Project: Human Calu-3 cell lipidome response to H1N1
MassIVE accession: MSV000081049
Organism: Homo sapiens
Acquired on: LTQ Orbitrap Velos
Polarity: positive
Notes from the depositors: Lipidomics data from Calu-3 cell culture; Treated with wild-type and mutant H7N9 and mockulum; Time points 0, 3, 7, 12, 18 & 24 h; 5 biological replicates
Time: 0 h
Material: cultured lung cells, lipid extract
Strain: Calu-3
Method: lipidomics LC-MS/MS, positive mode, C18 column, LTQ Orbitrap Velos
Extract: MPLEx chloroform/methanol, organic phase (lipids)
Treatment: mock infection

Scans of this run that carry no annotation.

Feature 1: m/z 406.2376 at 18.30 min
179.996:3, 179.035:51, 178.027:100, 163.004:31, 162.009:98, 148.989:3, 138.993:17, 137.001:39, 121.978:3, 120.982:10

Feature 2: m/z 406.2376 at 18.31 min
388.345:35, 363.717:7, 347.797:8, 346.344:7, 323.252:9, 294.206:8, 234.107:8, 178.051:100, 161.965:29, 137.027:13

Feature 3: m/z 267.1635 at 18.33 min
267.163:100, 237.921:1, 227.925:7, 224.979:22, 179.035:1, 169.087:1, 147.044:1, 109.101:1, 98.984:2, 95.086:1

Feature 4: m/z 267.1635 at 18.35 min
267.161:100, 249.195:48, 239.193:3, 231.245:7, 223.230:3, 211.148:9, 203.182:3, 197.151:4, 169.144:8, 155.142:3

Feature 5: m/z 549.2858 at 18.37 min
540.153:14, 532.312:20, 531.265:100, 493.236:30, 491.214:25, 462.391:56, 461.140:27, 444.375:84, 443.385:14, 208.008:15

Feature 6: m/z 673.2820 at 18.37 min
617.219:56, 561.157:100, 505.094:24, 463.145:2, 387.149:22, 349.096:2, 331.086:21, 305.981:3, 239.047:2, 198.992:9

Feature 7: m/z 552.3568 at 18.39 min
552.361:3, 509.264:5, 411.287:3, 389.304:3, 186.078:22, 185.077:34, 184.073:100, 164.008:4, 120.966:2

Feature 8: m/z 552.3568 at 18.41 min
534.281:7, 509.280:29, 496.195:2, 411.342:2, 186.002:28, 185.005:39, 183.995:100

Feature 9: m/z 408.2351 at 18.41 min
181.033:49, 180.025:93, 178.027:4, 165.002:33, 164.007:100, 162.009:4, 140.991:16, 138.999:36, 123.976:3, 122.980:11

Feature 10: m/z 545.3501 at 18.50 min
489.216:100, 486.267:35, 485.264:9, 433.148:3, 357.123:5, 340.293:5, 146.982:10, 105.110:4, 104.107:19

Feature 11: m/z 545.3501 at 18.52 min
528.297:3, 527.352:8, 490.283:5, 489.191:100, 486.287:23, 485.220:5, 317.019:2

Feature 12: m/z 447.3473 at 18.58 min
431.156:5, 429.328:22, 391.194:100, 307.207:5, 289.091:18, 287.179:5, 253.145:7, 231.048:31, 161.086:7, 141.118:11

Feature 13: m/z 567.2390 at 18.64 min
509.279:100, 308.227:3, 295.194:8, 286.178:2, 285.173:8, 277.184:5, 267.165:4, 184.073:9

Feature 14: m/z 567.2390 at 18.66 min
550.406:3, 549.324:7, 548.506:2, 509.885:2, 509.246:100, 507.234:2

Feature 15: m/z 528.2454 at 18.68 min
511.231:100, 510.258:25, 387.263:4, 353.152:94, 311.195:4, 297.081:16, 283.105:25, 269.112:12, 195.099:34, 125.107:5

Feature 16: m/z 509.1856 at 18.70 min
491.372:2, 453.154:100, 368.298:12, 223.059:2, 184.026:3

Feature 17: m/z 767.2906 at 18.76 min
767.289:76, 433.120:100, 417.089:6, 415.109:21, 399.078:48, 359.047:3, 273.180:10

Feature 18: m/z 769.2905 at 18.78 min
769.289:93, 435.118:100, 434.123:10, 433.119:8, 419.086:7, 417.108:20, 401.076:47, 400.081:5, 399.078:3, 361.044:3

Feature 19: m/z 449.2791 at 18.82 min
432.333:14, 431.353:46, 417.184:27, 407.145:38, 405.241:7, 393.118:91, 391.204:11, 365.324:7, 255.087:60, 242.973:100

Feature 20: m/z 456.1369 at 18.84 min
438.347:3, 433.135:7, 416.098:5, 415.105:100

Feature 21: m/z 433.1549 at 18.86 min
431.253:4, 377.081:100, 335.162:59, 322.892:9, 320.980:40, 279.079:27, 271.208:8, 244.968:9, 223.109:6, 215.088:9

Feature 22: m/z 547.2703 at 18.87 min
530.465:79, 529.286:99, 504.309:23, 502.484:13, 491.221:100, 490.285:35, 489.330:20, 488.367:34, 487.286:89, 319.169:23

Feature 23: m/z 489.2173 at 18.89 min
471.354:2, 434.152:3, 433.110:100, 377.066:48

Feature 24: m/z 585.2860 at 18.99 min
568.307:37, 567.374:100, 566.465:16, 550.422:19, 540.523:15, 529.148:13, 527.376:21, 525.230:24, 357.277:14, 356.253:42

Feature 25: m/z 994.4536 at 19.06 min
976.760:83, 975.703:100, 958.134:31, 936.713:35, 909.359:30, 801.756:33, 765.366:37, 718.599:28, 586.103:32, 524.344:30

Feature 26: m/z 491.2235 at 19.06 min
491.221:100, 435.159:61, 434.158:16, 379.097:52, 378.095:26, 323.035:17, 322.033:20, 321.029:8, 263.019:9, 147.020:8

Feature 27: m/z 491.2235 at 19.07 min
473.285:5, 436.390:8, 435.274:100, 434.410:33, 433.228:8, 395.457:3, 393.935:6, 386.867:4, 378.833:51, 311.265:5

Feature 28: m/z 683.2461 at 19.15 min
665.515:21, 664.623:17, 637.392:11, 627.350:34, 622.348:16, 598.397:33, 563.599:9, 498.861:12, 355.314:9, 195.090:100

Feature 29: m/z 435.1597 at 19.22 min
417.307:12, 379.084:100, 378.091:27, 337.195:26, 335.278:9, 324.904:27, 322.921:84, 320.923:30, 229.071:8, 210.876:9

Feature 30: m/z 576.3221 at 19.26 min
568.169:7, 559.452:37, 558.548:20, 541.392:6, 531.252:14, 516.202:9, 499.410:7, 489.248:8, 433.202:100, 184.104:9

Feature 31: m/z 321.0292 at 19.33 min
303.065:4, 254.983:9, 240.958:41, 239.028:5, 222.988:12, 210.954:4, 174.967:7, 165.034:7, 161.035:3, 146.968:100

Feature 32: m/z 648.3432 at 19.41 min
631.269:27, 630.361:81, 604.212:29, 602.398:28, 601.179:11, 592.255:100, 588.637:32, 389.414:18, 184.004:68, 160.080:26

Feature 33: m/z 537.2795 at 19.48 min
520.128:28, 519.234:19, 504.139:7, 417.235:16, 399.173:100, 321.131:12, 313.092:16, 297.091:18, 295.091:39, 193.010:22

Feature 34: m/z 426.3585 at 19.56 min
409.279:79, 408.229:36, 368.316:16, 367.251:100, 311.223:15, 307.293:33, 297.202:20, 283.210:14, 269.172:19, 265.243:17

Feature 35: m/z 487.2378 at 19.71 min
431.196:16, 281.030:100, 235.073:54, 217.028:5

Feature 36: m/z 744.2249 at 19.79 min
727.636:8, 726.372:9, 717.237:100, 712.042:4, 684.497:6, 659.249:23, 657.343:5, 641.171:9, 356.143:6, 184.023:13

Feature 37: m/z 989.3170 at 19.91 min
527.139:100, 526.154:33, 525.156:24, 495.080:4

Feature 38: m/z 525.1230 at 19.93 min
516.933:13, 516.232:10, 508.314:10, 507.379:43, 506.491:15, 493.139:100, 469.295:23, 465.145:13, 385.076:15, 184.073:33

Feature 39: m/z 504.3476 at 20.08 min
504.343:11, 445.269:100, 108.044:2, 104.107:36

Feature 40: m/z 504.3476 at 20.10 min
495.869:3, 487.297:65, 486.319:5, 445.237:100, 104.120:4

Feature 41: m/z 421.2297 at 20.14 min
365.167:100, 309.104:11, 267.287:13, 266.284:18

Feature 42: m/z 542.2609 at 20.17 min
525.241:79, 524.376:10, 367.207:100, 311.121:9, 297.178:13, 283.175:24, 269.088:6, 215.056:9, 209.145:57, 139.109:5

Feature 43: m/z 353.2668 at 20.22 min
336.303:38, 335.225:100, 317.273:18, 297.174:22, 293.129:64, 283.167:28, 281.285:15, 271.211:14, 265.125:14, 159.011:13

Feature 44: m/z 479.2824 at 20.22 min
353.189:9, 323.175:9, 273.029:100, 243.017:17, 209.057:12, 179.047:19, 165.030:7, 147.020:24, 127.015:34, 117.010:28

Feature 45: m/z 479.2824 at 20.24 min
470.497:8, 462.402:14, 461.339:39, 423.129:16, 419.659:10, 418.936:10, 405.309:8, 369.314:7, 273.009:100, 240.124:33

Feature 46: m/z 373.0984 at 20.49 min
373.094:6, 357.067:20, 287.007:33, 286.009:6, 285.011:7, 284.266:100, 283.263:97, 268.996:5, 223.051:3, 187.097:7

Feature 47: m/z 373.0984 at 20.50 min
357.050:40, 356.128:3, 355.157:5, 337.144:2, 312.819:2, 284.281:15, 283.179:100

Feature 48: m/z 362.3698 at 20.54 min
362.369:100, 244.291:1, 243.287:1, 242.275:4, 241.272:6, 240.268:1, 121.092:5, 120.089:20, 119.086:18

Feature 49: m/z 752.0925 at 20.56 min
654.498:23, 653.493:52, 647.057:7, 327.175:8, 184.073:18, 171.065:22, 143.070:100, 125.059:6, 115.075:43, 113.060:14

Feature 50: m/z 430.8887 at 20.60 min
413.133:6, 373.093:2, 320.900:100, 318.888:44, 311.297:10, 310.262:2, 210.882:5, 208.944:9

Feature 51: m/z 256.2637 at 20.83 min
239.165:22, 238.130:100, 228.280:5, 220.245:12, 214.216:9, 199.171:5, 198.109:3, 196.132:16, 186.143:4, 97.119:5

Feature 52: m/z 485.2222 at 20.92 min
468.269:5, 467.351:15, 443.234:38, 430.132:7, 429.132:100, 425.210:6, 335.153:6, 271.160:10, 241.117:7, 215.037:4

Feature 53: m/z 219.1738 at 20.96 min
203.181:100, 201.183:62, 191.049:11, 176.006:9, 175.203:6, 161.186:19, 159.078:53, 149.144:28, 115.098:14

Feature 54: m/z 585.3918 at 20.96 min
221.181:38, 220.178:100, 219.174:81, 164.115:3, 163.112:3, 133.086:5

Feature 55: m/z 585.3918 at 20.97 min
568.418:23, 567.397:8, 512.407:3, 511.749:3, 456.226:2, 221.105:40, 220.090:100, 219.098:92

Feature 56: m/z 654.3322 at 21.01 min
637.380:100, 632.989:9, 632.371:10, 598.379:97, 581.514:9, 552.352:8, 549.037:12, 476.967:9, 369.275:9, 174.987:9

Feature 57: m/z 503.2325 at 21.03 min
486.022:7, 485.355:18, 447.176:30, 443.368:6, 434.781:5, 433.232:100, 405.102:4, 377.665:8, 377.051:78, 341.164:7

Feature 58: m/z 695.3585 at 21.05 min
686.968:87, 686.195:23, 678.628:18, 677.626:29, 662.282:22, 659.255:34, 635.301:21, 633.958:24, 610.388:100, 554.349:16

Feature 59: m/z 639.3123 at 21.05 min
639.311:16, 583.248:100, 582.246:21, 527.186:34, 526.183:16, 525.176:3, 395.091:7, 394.090:8, 393.087:4, 338.027:3

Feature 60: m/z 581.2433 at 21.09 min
581.245:100, 526.185:21, 525.182:71, 470.123:3, 469.120:13, 394.092:5, 393.088:30, 337.025:14, 239.048:4, 147.118:3

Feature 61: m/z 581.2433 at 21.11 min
526.231:96, 525.465:100, 470.776:4, 469.722:12, 393.665:4

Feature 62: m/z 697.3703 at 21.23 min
659.297:7, 643.862:3, 637.307:26, 606.269:3, 581.243:100, 525.181:27, 469.101:7, 393.085:10, 307.787:3, 204.193:3

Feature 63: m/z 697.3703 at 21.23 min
679.763:5, 675.860:4, 660.264:4, 659.613:10, 638.869:5, 637.403:100, 613.379:7, 369.113:8

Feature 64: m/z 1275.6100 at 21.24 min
639.406:46, 638.307:100, 637.352:51, 583.327:28, 582.414:27, 581.288:27, 527.271:6, 526.187:17, 525.289:15, 469.123:5

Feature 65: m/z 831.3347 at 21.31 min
637.277:7, 581.225:11, 525.167:11, 509.128:6, 470.106:7, 469.100:8, 334.989:6, 226.978:6, 185.078:13, 184.073:100

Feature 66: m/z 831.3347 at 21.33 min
808.871:100, 799.479:31, 775.130:55, 718.346:29, 711.438:47, 700.187:90, 649.239:29, 613.084:30, 487.423:12, 184.034:15

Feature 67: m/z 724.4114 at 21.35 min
716.112:56, 703.233:62, 679.507:59, 665.646:100, 625.566:57, 548.194:69, 403.993:43, 299.281:57

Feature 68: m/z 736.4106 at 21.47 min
719.257:100, 718.356:28, 714.730:25, 705.338:25, 698.151:32, 695.747:17, 659.274:22, 646.503:27, 562.542:26, 269.211:16

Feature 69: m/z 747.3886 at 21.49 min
739.664:38, 729.017:100, 702.511:29, 691.312:44, 660.418:53, 659.206:55, 651.493:21, 544.140:31, 467.255:22, 184.043:82

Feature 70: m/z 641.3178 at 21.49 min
641.318:12, 585.254:100, 584.251:34, 529.192:33, 528.189:24, 527.187:6, 397.096:5, 396.094:11, 395.092:8, 339.029:5

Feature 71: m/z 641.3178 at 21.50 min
625.432:3, 622.334:6, 613.608:3, 605.313:3, 585.271:100, 584.422:36, 529.961:4, 529.252:2, 423.394:2, 243.237:4

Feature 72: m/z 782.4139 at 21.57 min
700.242:8, 699.213:7, 660.281:7, 657.089:5, 599.497:13, 582.228:5, 581.224:7, 577.515:9, 184.073:100, 146.982:19

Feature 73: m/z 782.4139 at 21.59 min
764.523:12, 738.383:33, 723.548:100, 722.335:11, 699.748:9, 697.257:9, 660.415:19, 533.156:9, 518.328:9, 356.093:11

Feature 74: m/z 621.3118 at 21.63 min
565.309:100, 509.190:6, 353.184:64, 297.120:4

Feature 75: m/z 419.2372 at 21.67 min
401.262:5, 323.224:3, 297.150:100, 221.097:42, 219.105:6, 193.072:15, 181.132:2, 167.056:2, 117.033:19

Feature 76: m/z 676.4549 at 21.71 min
666.960:7, 659.413:7, 658.466:24, 620.400:38, 619.356:8, 590.627:5, 564.225:8, 526.375:6, 522.388:8, 184.029:100

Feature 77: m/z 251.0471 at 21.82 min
233.252:100, 215.215:14, 209.046:7, 195.129:5, 191.133:12, 175.007:46, 137.124:4, 135.168:5, 123.156:12, 117.083:13

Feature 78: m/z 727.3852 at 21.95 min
709.538:7, 708.692:3, 692.415:2, 669.313:100, 667.586:12, 629.676:3, 628.683:6

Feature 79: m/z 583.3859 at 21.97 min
527.186:25, 471.123:10, 470.120:5, 395.091:13, 394.089:10, 339.029:13, 338.027:15, 337.023:11, 219.174:100, 147.117:5

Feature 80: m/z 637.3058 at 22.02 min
637.305:13, 581.242:100, 525.180:40, 469.118:4, 393.086:17, 337.023:7

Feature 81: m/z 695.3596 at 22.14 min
677.344:44, 663.397:10, 659.208:20, 650.995:12, 645.136:12, 636.155:14, 635.206:100, 610.372:43, 597.652:37, 427.374:12

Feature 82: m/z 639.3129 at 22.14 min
639.311:15, 583.248:100, 582.246:22, 527.186:32, 526.183:15, 471.123:3, 395.091:7, 394.089:9, 393.086:5, 338.026:3

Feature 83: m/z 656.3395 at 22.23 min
640.233:19, 639.419:51, 638.406:100, 612.014:24, 600.401:61, 599.706:13, 597.306:39, 557.949:12, 480.287:14, 292.119:12

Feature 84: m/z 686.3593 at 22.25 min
669.618:70, 668.707:15, 667.911:13, 642.418:12, 468.339:14, 431.173:100, 430.240:28, 429.153:54, 357.091:17, 343.085:14

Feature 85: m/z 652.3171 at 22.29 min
635.387:100, 634.057:29, 616.023:8, 596.278:29, 591.396:14, 579.388:8, 567.094:20, 510.318:8, 442.350:7, 183.976:34

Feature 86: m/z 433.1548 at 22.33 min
433.153:22, 377.092:9, 322.916:5, 321.029:3, 320.919:7, 244.997:5, 212.946:4, 210.950:36, 208.953:25, 98.984:100

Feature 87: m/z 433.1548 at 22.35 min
415.309:5, 377.135:82, 322.911:73, 320.955:100, 318.943:12, 211.032:8, 208.894:8

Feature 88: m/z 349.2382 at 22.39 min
331.280:100, 330.309:15, 313.308:15, 305.226:50, 303.269:15, 289.092:32, 247.136:22, 195.212:17, 191.055:17, 149.051:30

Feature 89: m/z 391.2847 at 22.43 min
373.314:18, 285.160:2, 279.098:100, 261.042:27, 251.002:52, 195.108:14, 166.988:18, 148.921:79, 113.063:26, 71.099:5

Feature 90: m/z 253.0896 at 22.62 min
235.155:100, 217.216:15, 210.995:52, 207.247:12, 196.248:5, 194.953:48, 192.996:29, 177.020:15, 175.011:13, 169.139:11

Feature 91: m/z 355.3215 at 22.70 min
339.242:9, 338.314:25, 337.319:100, 295.249:85, 268.105:11, 267.021:83, 255.245:8, 175.118:9, 127.040:52, 109.082:71

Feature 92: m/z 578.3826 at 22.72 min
561.331:4, 560.486:4, 519.292:2, 360.194:17, 260.204:3, 184.006:100

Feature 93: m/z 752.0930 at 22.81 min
734.992:100, 733.464:19, 695.335:7, 692.974:6, 691.479:6, 654.448:7, 653.503:59, 562.296:15, 184.052:5, 171.102:9

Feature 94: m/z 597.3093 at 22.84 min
580.355:47, 579.398:79, 578.685:13, 541.276:35, 539.324:16, 537.216:27, 525.044:16, 387.266:38, 310.249:12, 219.167:100

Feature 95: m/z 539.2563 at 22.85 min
483.222:100, 287.108:3, 253.097:16, 231.042:29, 175.004:11, 159.022:36, 131.023:3

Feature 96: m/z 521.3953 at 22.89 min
512.486:19, 504.257:58, 503.392:100, 463.271:17, 462.226:29, 461.164:71, 436.075:14, 327.184:31, 323.160:18, 309.153:17

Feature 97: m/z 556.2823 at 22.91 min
547.705:14, 539.326:100, 538.247:46, 512.036:9, 496.723:9, 381.318:27, 371.305:18, 311.258:13, 297.193:10, 283.151:11

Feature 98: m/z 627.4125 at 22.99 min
609.336:84, 591.312:26, 585.211:38, 584.294:25, 583.290:27, 568.007:41, 567.358:28, 542.090:100, 341.266:53, 219.113:61

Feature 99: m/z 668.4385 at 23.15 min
659.538:22, 651.479:28, 650.550:100, 632.616:19, 622.623:19, 613.393:75, 611.463:23, 583.295:35, 554.290:17, 483.572:28

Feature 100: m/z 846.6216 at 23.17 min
846.623:63, 828.486:25, 801.978:14, 761.376:16, 748.657:16, 661.663:100, 660.677:11, 586.267:10, 562.393:13, 533.400:11

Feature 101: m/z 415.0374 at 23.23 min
397.283:23, 396.404:10, 355.410:7, 351.390:6, 341.168:8, 327.946:6, 326.941:100, 311.248:20, 297.262:5, 295.301:6

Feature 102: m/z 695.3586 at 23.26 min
686.471:89, 678.585:41, 677.425:100, 665.253:49, 659.266:33, 639.255:49, 635.965:33, 597.522:74, 439.044:35, 184.138:52

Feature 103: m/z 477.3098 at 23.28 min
460.415:50, 459.451:100, 458.684:11, 455.130:15, 445.353:7, 433.256:10, 420.287:8, 419.244:10, 417.249:15, 339.206:7

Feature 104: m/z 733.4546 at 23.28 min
548.237:5, 191.143:62, 189.127:5, 185.077:15, 184.073:100, 163.149:2, 151.075:23, 149.096:5, 135.080:36, 125.000:5

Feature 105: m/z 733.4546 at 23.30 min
716.515:33, 715.539:57, 698.471:27, 673.418:13, 660.408:53, 642.277:14, 604.286:100, 548.252:81, 547.544:14, 184.057:71

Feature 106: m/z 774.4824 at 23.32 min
766.080:10, 757.525:34, 756.470:7, 730.810:10, 714.831:5, 695.802:6, 688.991:7, 589.693:6, 291.357:6, 184.007:100

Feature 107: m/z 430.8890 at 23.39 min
413.268:7, 412.278:2, 372.988:2, 371.216:2, 320.888:100, 318.865:46, 311.237:12, 297.224:7, 210.888:4, 208.920:9

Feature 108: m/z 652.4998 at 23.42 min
635.469:100, 634.512:7, 567.248:3, 511.570:2, 441.480:4, 353.213:2, 309.305:30, 184.014:4

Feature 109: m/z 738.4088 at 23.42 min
738.409:37, 549.276:14, 548.272:100, 547.260:47, 546.257:20, 358.138:7, 357.125:5, 356.122:8, 213.125:24, 191.143:8

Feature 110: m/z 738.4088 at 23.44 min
720.373:13, 708.443:5, 695.476:4, 682.433:3, 679.610:5, 549.348:5, 548.298:100, 547.399:39, 546.260:17, 532.464:5

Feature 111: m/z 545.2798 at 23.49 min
435.170:25, 403.979:21, 356.123:100, 327.271:20, 288.982:35, 229.002:41, 213.124:39, 198.184:23, 184.074:29, 161.810:21

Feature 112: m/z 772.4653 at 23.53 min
772.454:100, 755.598:22, 754.710:11, 744.657:7, 741.820:12, 729.538:16, 713.516:13, 674.763:7, 554.404:10, 184.031:92

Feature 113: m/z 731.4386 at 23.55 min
722.069:12, 714.562:100, 713.365:73, 695.818:8, 675.483:10, 671.349:24, 658.333:11, 646.119:12, 633.714:10, 611.277:12

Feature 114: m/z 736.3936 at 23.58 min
736.392:100, 547.259:13, 546.257:90, 356.121:3, 213.125:4

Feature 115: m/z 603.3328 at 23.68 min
585.514:26, 575.326:12, 544.286:8, 483.292:12, 385.263:61, 384.203:100, 326.945:9, 313.273:31, 241.187:8, 166.044:28

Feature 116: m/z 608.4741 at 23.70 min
576.590:14, 564.340:7, 499.186:7, 498.132:100, 497.145:15, 490.354:24, 488.976:15, 447.137:8, 434.293:8, 266.262:6

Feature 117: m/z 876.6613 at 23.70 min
721.418:3, 302.215:22, 301.211:100, 286.326:3, 255.884:3, 184.073:9, 178.036:3, 177.111:6, 133.086:35, 117.091:8

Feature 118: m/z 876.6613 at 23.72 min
859.663:100, 858.597:7, 817.725:4, 815.552:3, 789.564:5, 635.336:4, 357.344:5, 313.254:3, 302.154:4, 301.128:27
